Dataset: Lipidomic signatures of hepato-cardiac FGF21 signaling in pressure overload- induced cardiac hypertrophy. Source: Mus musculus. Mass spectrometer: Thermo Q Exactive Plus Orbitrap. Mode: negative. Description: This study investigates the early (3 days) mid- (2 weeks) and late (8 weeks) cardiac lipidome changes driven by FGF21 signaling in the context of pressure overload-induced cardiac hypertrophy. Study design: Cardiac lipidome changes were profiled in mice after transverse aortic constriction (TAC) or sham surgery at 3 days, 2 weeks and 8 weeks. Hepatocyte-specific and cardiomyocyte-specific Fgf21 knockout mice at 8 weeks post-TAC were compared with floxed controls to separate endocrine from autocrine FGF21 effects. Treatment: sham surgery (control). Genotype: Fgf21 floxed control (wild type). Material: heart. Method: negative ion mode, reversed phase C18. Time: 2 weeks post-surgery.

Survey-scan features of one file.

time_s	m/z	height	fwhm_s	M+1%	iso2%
772	820.589	6.9e4	13	-	-
772	243.953	1.1e5	27	-	-
774	227.907	7.2e4	27	-	-
774	217.878	9.7e4	8	-	-
776	259.001	1.6e5	148	-	-
776	283.001	1.4e5	161	-	-
776	244.897	7.4e4	24	-	-
777	161.912	1.1e5	14	-	-
777	335.014	9.9e4	20	-	-
777	190.858	7.4e4	14	-	-
777	914.605	2.9e5	13	71	26
777	212.997	9.6e4	17	-	-
777	243.899	9.3e4	25	-	-
777	193.086	7.6e4	30	-	-
777	271.001	7.0e4	196	-	-
778	339.009	1.1e5	92	-	-
778	308.998	1.0e5	36	-	-
778	451.003	6.6e4	85	-	-
779	717.442	1.7e5	6	61	-
779	690.478	1.4e5	6	43	-
779	551.034	8.6e4	147	-	-
779	363.010	8.1e4	154	-	-
780	626.530	1.5e5	6	42	-
780	704.546	1.2e5	6	48	-
780	206.988	9.7e4	128	-	-
780	817.618	8.6e4	11	-	-
780	876.626	7.8e4	3	-	-
780	531.027	6.6e4	28	-	-
780	387.027	1.2e5	136	-	-
780	245.004	1.0e5	11	-	-
780	469.030	1.0e5	74	-	-
780	748.542	8.3e4	5	-	-
780	537.018	7.7e4	90	-	-
780	236.995	7.3e4	143	-	-
780	224.998	7.1e4	70	-	-
780	559.022	7.0e4	142	-	-
780	557.026	6.9e4	57	-	-
780	527.035	6.8e4	35	-	-
780	240.990	6.7e4	88	-	-
780	377.005	6.6e4	49	-	-
